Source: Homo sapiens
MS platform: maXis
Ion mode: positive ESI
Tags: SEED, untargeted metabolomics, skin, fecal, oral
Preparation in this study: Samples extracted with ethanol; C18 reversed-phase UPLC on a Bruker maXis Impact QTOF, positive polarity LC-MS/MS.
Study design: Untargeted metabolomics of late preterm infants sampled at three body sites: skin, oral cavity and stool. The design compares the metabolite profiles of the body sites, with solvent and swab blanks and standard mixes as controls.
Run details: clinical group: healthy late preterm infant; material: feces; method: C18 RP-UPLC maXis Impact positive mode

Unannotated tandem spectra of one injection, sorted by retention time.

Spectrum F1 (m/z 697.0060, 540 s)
99.0829 16
108.0851 17
115.0808 20
117.0934 91
118.0943 18
157.1061 46
175.1345 75
186.1259 39
233.1745 62
291.2161 22
311.2971 25
313.2001 33
331.2206 18
337.1028 24
371.2401 34
389.2559 72
447.2971 100
448.2948 16
487.3320 21
505.3389 67
506.3507 22
561.3737 17
563.3864 71
621.4271 53
622.4262 20
679.4617 47
695.4881 25

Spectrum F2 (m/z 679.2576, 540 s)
117.0931 5
175.1349 6
337.1075 49
338.1114 8
365.1392 100
366.1431 22

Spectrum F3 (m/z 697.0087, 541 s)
99.0823 16
115.0762 36
117.0923 100
157.1041 38
157.1226 55
175.1347 88
176.1401 16
186.1249 28
206.1405 19
233.1739 71
291.2236 14
311.2993 18
312.3015 14
313.1999 29
331.2109 33
337.1080 28
371.2450 27
389.2581 96
447.3032 74
448.3058 18
505.3412 96
506.3419 27
561.3724 17
563.3825 57
564.3945 18
621.4205 66
622.4309 20
679.4694 49
680.4701 30
693.4663 16
695.4771 21

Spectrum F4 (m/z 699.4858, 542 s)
81.0341 1
99.0807 1
117.0915 4
157.1052 1
157.1240 1
175.1351 2
176.1383 1
186.1243 1
206.1403 1
215.1492 1
233.1773 1
255.1597 1
311.2987 1
313.1998 1
331.2142 1
337.1086 1
371.2467 1
389.2502 2
447.2973 4
448.2924 1
505.3385 3
506.3445 1
561.3707 1
563.3812 3
621.4186 2
622.4373 1
679.4741 1
680.4772 1
697.4929 1
699.4858 100

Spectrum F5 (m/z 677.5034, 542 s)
87.0464 4
117.0927 4
175.1347 4
337.1079 51
338.1117 9
365.1394 100
366.1441 21

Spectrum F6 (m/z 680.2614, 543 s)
108.0864 4
117.0924 4
337.1079 50
338.1115 8
365.1397 100
366.1432 23

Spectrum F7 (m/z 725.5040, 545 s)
99.0829 6
117.0924 13
157.1054 8
186.1286 7
337.1083 9
409.2681 12
409.7685 7
438.2939 12
438.7997 6
447.2997 10
496.3405 9
505.3336 7
525.3460 6
554.3745 7
563.3838 6
564.3958 7
621.3314 10
679.4768 8
723.3997 12
723.6096 6
725.5056 100

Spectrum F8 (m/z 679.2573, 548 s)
337.1076 46
338.1104 10
365.1392 100
366.1419 25

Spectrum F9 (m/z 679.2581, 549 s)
337.1078 50
338.1110 10
365.1398 100
366.1424 22

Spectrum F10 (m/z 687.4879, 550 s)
115.0777 8
661.4608 5
684.4608 100
684.9628 85
685.4643 42
685.9647 12

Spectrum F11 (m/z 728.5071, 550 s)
87.0463 2
117.0933 4
175.1343 2
184.0749 3
186.1249 1
215.1497 1
233.1756 1
273.1870 1
331.2107 1
337.1069 2
339.2925 1
365.1400 1
389.2527 4
447.3000 3
505.3396 2
563.3853 2
621.4311 3
679.4681 2
680.4733 1
724.9326 1
724.9746 4
725.5059 17
725.7667 1
725.8423 23
725.9572 1
726.1741 17
726.5135 9
726.8389 3
728.5073 100

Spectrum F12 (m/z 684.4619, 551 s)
87.0470 2
115.0779 1
117.0901 3
255.1574 1
261.1732 1
295.0132 2
313.0233 2
337.1090 5
338.1128 3
339.1139 2
365.1404 6
366.1426 9
367.1439 4
389.2514 1
399.2438 1
417.2458 1
447.2936 3
505.3383 1
661.4519 3
661.9646 3
680.9489 4
681.4548 2
682.4491 1
684.4609 100

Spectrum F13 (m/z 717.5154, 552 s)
81.0326 15
87.0459 16
99.0816 35
108.0884 16
115.0754 20
117.0916 88
157.1035 34
157.1225 46
175.1339 69
184.0746 36
186.1268 21
233.1776 45
255.1614 16
291.2174 17
313.2000 31
331.2132 46
371.2414 23
389.2560 80
390.2565 17
429.2924 16
438.7928 21
445.2808 15
447.2982 100
448.2912 25
467.3167 24
467.8139 15
496.3353 14
505.3389 83
506.3464 23
525.3540 15
563.3807 83
564.3813 16
621.4266 53
622.4330 23
679.4691 57
680.4789 22

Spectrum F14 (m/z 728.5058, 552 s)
115.0764 1
117.0915 3
157.1042 2
175.1337 2
176.1428 1
186.1247 1
215.1476 1
233.1757 2
273.1829 1
313.2003 1
331.2159 1
337.1090 1
371.2371 1
389.2534 3
390.2585 1
447.2972 4
448.3000 1
505.3383 3
506.3409 1
563.3796 3
564.3856 1
621.4266 2
622.4289 1
679.4653 2
680.4655 1
724.9734 1
725.5023 9
725.8394 9
726.1759 7
726.5110 3
726.8525 1
728.5064 100

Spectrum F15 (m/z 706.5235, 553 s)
87.0456 16
99.0798 8
108.0883 30
115.0767 11
117.0921 30
137.1085 14
157.1234 16
166.1287 8
175.1341 34
233.1766 17
337.1009 6
365.1394 100
366.1428 21
367.2702 4
702.9677 4
703.4642 5

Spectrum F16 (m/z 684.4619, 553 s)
87.0462 3
115.0809 2
117.0935 2
157.1234 2
295.0171 1
337.1091 5
338.1084 5
339.1151 3
365.1406 10
366.1399 9
367.1440 7
389.2526 2
447.2899 2
505.3380 3
563.3798 1
661.4651 2
661.9612 3
680.9464 4
681.4571 3
684.4620 100

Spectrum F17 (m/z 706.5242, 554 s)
87.0454 22
99.0818 16
108.0879 34
115.0774 23
117.0922 34
137.1086 7
157.1237 16
166.1300 7
175.1330 28
176.1373 6
231.1644 4
233.1756 10
337.1108 9
365.1394 100
366.1435 17
367.1407 5
702.9602 7

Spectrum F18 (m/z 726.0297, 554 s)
81.0335 17
99.0819 34
115.0773 25
117.0931 100
157.1064 43
175.1352 49
186.1257 49
215.1457 23
233.1776 36
244.1697 16
313.2019 44
331.2129 34
337.1085 48
371.2487 16
389.2556 66
390.2567 18
438.2899 19
445.2832 15
447.2969 55
448.2971 18
496.3387 28
505.3399 93
525.3483 16
563.3818 64
564.3878 25
619.4094 15
621.4231 66
622.4252 20
679.4690 48
680.4682 19
723.4041 46
724.4805 38

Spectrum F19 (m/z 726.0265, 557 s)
99.0813 30
108.0871 24
115.0756 60
117.0932 84
157.1045 36
157.1254 33
173.1180 26
175.1361 43
186.1243 40
215.1456 26
233.1752 60
273.1895 30
313.2008 33
331.2235 23
337.1022 52
338.1187 21
387.2415 23
389.2532 100
438.2943 29
438.7947 23
445.2820 39
447.2943 89
496.3274 26
496.8441 24
505.3378 72
506.3391 22
561.3629 22
563.3862 32
564.3876 36
619.4090 26
621.4253 76
622.4349 25
679.4647 65
680.4626 27
723.4050 37

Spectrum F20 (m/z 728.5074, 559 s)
115.0762 2
117.0920 3
175.1328 2
184.0762 3
337.1098 4
387.2394 3
389.2550 3
505.3405 2
563.3795 3
621.4212 2
679.4601 3
725.4171 3
725.5052 37
725.8412 51
726.1747 28
726.5092 16
726.8398 5
726.9937 2
728.5057 100

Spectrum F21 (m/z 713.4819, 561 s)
81.0335 2
87.0464 5
99.0822 4
108.0871 9
115.0764 5
117.0928 7
157.1071 2
157.1231 4
159.1369 1
166.1280 3
175.1341 5
215.1633 2
233.1765 3
331.2156 2
337.1101 3
338.1120 2
371.2431 2
387.2383 2
389.2550 6
399.2435 2
417.2480 3
438.2918 2
447.2972 6
467.3183 3
487.3429 2
503.3226 2
505.3407 6
506.3379 2
563.3786 3
564.3885 2
621.4221 5
679.4606 4
690.4757 4
690.9828 3
691.4759 2
713.4820 100

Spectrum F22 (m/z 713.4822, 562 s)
87.0444 7
99.0794 2
108.0873 5
115.0759 6
117.0928 7
137.1085 3
157.1241 6
166.1301 4
175.1334 6
186.1265 4
195.1501 2
200.1209 2
224.1704 2
233.1772 5
313.1994 2
337.1062 3
342.2230 2
359.2057 2
387.2399 1
389.2552 4
417.2501 3
429.2885 2
438.2907 2
447.2960 5
448.2997 2
505.3423 5
506.3465 2
563.3807 4
564.3848 2
591.3821 1
621.4242 3
622.4258 1
679.4630 5
690.4787 3
690.9807 2
713.4813 100

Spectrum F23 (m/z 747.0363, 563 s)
99.0822 12
108.0861 13
115.0786 14
117.0920 75
157.1050 23
157.1224 30
175.1339 59
184.0744 100
186.1239 25
233.1756 32
255.1587 11
313.2027 16
331.2143 22
337.1107 13
371.2417 12
389.2531 51
390.2565 21
429.2851 14
445.2845 10
447.2955 53
448.3000 30
503.3185 10
505.3394 50
506.3434 20
563.3812 52
564.3880 24
619.4155 10
621.4250 34
622.4207 12
679.4719 29
680.4650 16
735.4976 9
737.5024 26
738.5079 14
744.8631 13
745.1723 8

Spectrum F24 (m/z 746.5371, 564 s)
99.0809 32
115.0767 31
117.0924 100
157.1051 32
157.1227 31
175.1354 86
184.0751 80
186.1251 39
233.1772 50
291.2167 11
313.2004 30
314.2028 11
331.2134 40
371.2419 16
387.2384 12
389.2519 72
390.2608 15
429.2881 12
445.2786 16
447.2953 86
448.3036 25
487.3277 14
503.3264 13
505.3387 85
506.3364 14
563.3833 70
564.3837 17
619.4039 13
621.4239 71
622.4264 20
679.4655 58
680.4684 26
735.4899 11
737.5057 37
738.5190 12
744.5129 12

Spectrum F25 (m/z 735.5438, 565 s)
79.0651 9
87.0456 53
97.0673 5
99.0816 33
101.0605 7
101.0976 13
108.0869 65
115.0772 34
116.0808 9
117.0927 94
118.0953 5
137.1078 33
157.1226 39
158.1251 8
159.1395 8
166.1311 14
175.1348 67
176.1381 7
184.0739 100
185.0801 6
204.1560 9
231.1611 5
233.1755 41
291.2183 8
309.2332 12
337.1066 12
367.2751 15
421.2357 10
425.3110 8
483.3507 4

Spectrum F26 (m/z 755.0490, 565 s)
81.0320 14
87.0464 17
99.0831 21
115.0784 18
117.0925 94
157.1038 37
157.1229 33
175.1337 68
184.0734 100
186.1256 78
215.1470 32
233.1772 53
291.2201 15
313.2028 34
331.2158 32
371.2399 21
389.2529 97
390.2592 29
429.2816 14
445.2801 17
447.2960 96
448.2985 30
503.3181 13
505.3388 65
506.3432 23
561.3685 15
563.3818 73
564.3795 28
619.3981 14
621.4236 65
622.4274 15
661.4532 15
679.4648 54
680.4712 19
737.5079 48
738.5117 15

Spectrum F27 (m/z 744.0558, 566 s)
81.0327 10
87.0453 11
99.0811 20
108.0879 15
115.0771 44
117.0924 93
157.1060 37
157.1219 40
175.1347 64
184.0756 43
186.1264 26
233.1777 35
291.2166 14
313.2014 30
331.2086 29
371.2424 10
387.2415 15
389.2530 84
390.2539 13
429.2840 18
445.2796 16
447.2968 100
448.3032 17
487.3241 11
503.3201 17
505.3412 83
506.3456 14
561.3552 12
563.3823 79
564.3888 15
619.4072 15
621.4227 49
622.4264 17
679.4666 61
680.4690 18
737.5066 43

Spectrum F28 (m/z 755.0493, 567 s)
81.0329 18
99.0821 30
108.0889 12
115.0757 30
117.0923 100
157.1039 39
157.1239 24
173.1200 13
175.1344 82
184.0748 75
186.1252 48
206.1407 16
215.1456 30
233.1752 45
255.1572 14
273.1830 15
313.2020 22
331.2111 30
337.1056 27
387.2375 13
389.2526 55
445.2823 14
447.2969 96
448.3008 25
503.3242 16
505.3400 87
506.3417 25
561.3712 15
563.3800 49
564.3870 24
621.4240 61
622.4294 14
679.4691 45
680.4735 23
737.5110 39
738.5109 12

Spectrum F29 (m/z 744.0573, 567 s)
97.0675 14
99.0820 30
108.0866 14
115.0762 59
117.0920 100
157.1069 30
157.1220 33
173.1190 11
175.1344 89
184.0745 83
186.1267 28
233.1769 51
255.1582 15
313.2037 27
331.2131 35
371.2443 17
387.2412 26
389.2538 84
390.2562 19
445.2815 29
447.2935 87
448.3035 19
503.3209 33
505.3384 72
506.3410 20
561.3663 14
563.3824 69
564.3838 22
619.4034 25
621.4233 58
622.4305 11
679.4672 55
680.4655 14
737.5117 38
738.5118 17
742.5027 24

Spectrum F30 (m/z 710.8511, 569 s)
87.0457 7
108.0866 19
115.0766 5
117.0924 12
137.1080 13
157.1247 7
175.1355 8
186.1257 5
233.1694 6
337.1093 8
365.0823 5
365.1382 100
366.1442 30
367.1443 6
447.3000 5
621.4232 5

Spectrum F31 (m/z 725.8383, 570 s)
115.0768 3
117.0936 4
175.1300 7
177.1200 3
186.1255 3
215.1480 3
233.1759 5
244.1703 3
337.1027 5
371.2426 4
380.2513 4
409.2714 7
409.7727 3
438.2894 7
438.7918 4
447.2949 3
448.2945 4
467.3075 6
467.8148 3
496.3342 6
496.8471 4
524.3458 3
525.3282 3
525.3568 4
563.3822 3
612.9222 3
670.4645 3
679.4702 7
680.4648 3
725.8392 100

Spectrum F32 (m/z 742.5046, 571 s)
81.0338 2
87.0440 4
99.0830 2
115.0757 9
116.0798 1
117.0922 6
157.1219 2
159.1365 1
175.1349 1
184.0751 9
197.1150 1
200.1211 2
203.1283 2
233.1763 3
331.2147 1
337.1029 1
365.1374 1
387.2344 3
389.2506 6
445.2786 3
447.2965 3
503.3256 2
505.3379 2
533.3343 1
561.3675 2
563.3799 4
621.4302 2
649.4260 1
677.4467 2
679.4659 3
719.4924 3
720.0112 3
720.5146 1
737.5063 2
738.5114 2
742.5018 100

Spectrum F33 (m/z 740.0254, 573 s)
87.0457 100
99.0818 27
115.0762 59
117.0938 31
157.1247 50
175.1368 38
184.0731 43
200.1229 40
203.1317 41
229.1467 29
233.1810 28
261.1714 30
337.1114 85
350.2227 26
365.1393 41
389.2585 44
399.2298 32
417.2415 27
438.2895 27
438.7969 28
447.2957 61
475.2920 35
505.3398 30
533.3315 35
563.3688 26
679.4599 37
680.4611 30
719.5049 73
719.9989 40
737.4677 33
738.5141 53

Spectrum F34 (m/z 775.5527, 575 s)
81.0322 12
99.0802 22
108.0864 18
115.0752 39
117.0924 100
157.1048 37
157.1204 31
173.1185 11
175.1340 82
184.0750 29
186.1261 29
233.1766 45
255.1588 15
291.2174 11
313.2016 20
331.2154 25
337.1069 18
371.2393 20
387.2356 11
389.2553 74
390.2547 16
429.2808 11
445.2805 13
447.2946 94
448.3024 27
503.3247 12
505.3404 66
506.3420 27
563.3799 57
564.3803 15
621.4201 49
622.4257 21
679.4637 40
680.4649 16
737.5079 35
738.5142 19

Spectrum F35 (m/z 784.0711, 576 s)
87.0470 18
99.0813 16
115.0759 20
117.0919 98
157.1044 43
157.1233 40
175.1330 68
184.0755 79
186.1259 25
215.1486 42
233.1748 47
244.1701 16
313.2020 35
331.2121 24
337.1073 22
389.2522 83
390.2596 17
429.2858 14
445.2771 18
447.2958 92
448.3031 26
487.3232 13
503.3165 16
505.3381 100
506.3461 25
561.3630 18
563.3805 94
564.3859 27
619.4069 13
621.4276 69
622.4252 35
679.4685 68
680.4653 19
725.5108 13
737.5061 41
738.5109 21

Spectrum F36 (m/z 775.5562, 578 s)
87.0454 18
99.0813 27
108.0865 19
115.0762 46
117.0921 100
157.1053 33
157.1226 41
175.1347 95
184.0731 23
186.1251 47
215.1591 16
233.1758 36
291.2191 16
313.1957 33
331.2104 44
371.2430 17
387.2388 23
389.2518 95
390.2555 20
429.2879 16
445.2787 24
447.2935 93
448.2979 23
503.3246 23
505.3392 90
506.3426 25
561.3701 21
563.3807 90
564.3760 21
619.4102 24
621.4223 71
622.4216 27
679.4647 66
680.4678 21
737.5055 48
738.5128 18

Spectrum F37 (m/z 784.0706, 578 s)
87.0453 17
99.0822 24
115.0766 26
117.0915 72
157.1032 44
157.1221 28
175.1343 76
184.0746 66
186.1259 49
215.1478 32
233.1760 37
273.1928 12
313.2024 22
331.2119 26
371.2457 17
387.2357 19
389.2519 70
390.2543 16
429.2836 12
445.2416 12
445.2773 20
447.2975 100
448.3013 18
505.3394 96
506.3419 18
563.3824 71
564.3855 26
619.4119 13
621.4243 58
622.4237 30
677.4454 11
679.4655 53
680.4734 24
737.5081 53
738.5131 17

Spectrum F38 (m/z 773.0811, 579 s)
81.0326 13
87.0455 19
99.0816 24
108.0873 14
115.0760 53
117.0920 100
118.0964 11
157.1040 18
157.1238 39
175.1337 65
184.0736 14
186.1251 26
233.1752 43
291.2202 11
313.2001 22
331.2102 23
371.2430 13
387.2381 17
389.2544 73
445.2811 20
447.2961 89
448.2983 22
503.3247 22
505.3379 78
506.3462 17
561.3633 24
563.3786 61
564.3833 18
619.4099 19
621.4229 60
622.4215 17
679.4661 49
680.4732 16
737.5100 30
738.5095 19
771.5267 32

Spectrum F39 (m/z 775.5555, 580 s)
99.0822 29
108.0869 20
115.0768 68
117.0919 95
157.1036 29
157.1232 38
175.1343 84
184.0746 17
186.1248 31
233.1772 47
313.1999 21
329.1939 17
331.2095 29
371.2456 18
387.2390 24
389.2531 83
445.2811 40
447.2971 88
448.2969 27
503.3243 36
505.3380 83
506.3416 22
561.3650 29
563.3823 68
564.3827 20
619.4095 18
621.4277 49
622.4304 21
677.4522 21
679.4644 40
680.4688 21
737.5101 48
738.5092 22
771.5257 33
772.0284 100
772.5253 60

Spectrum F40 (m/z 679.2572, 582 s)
337.1067 53
338.1103 9
365.1378 100
366.1419 22
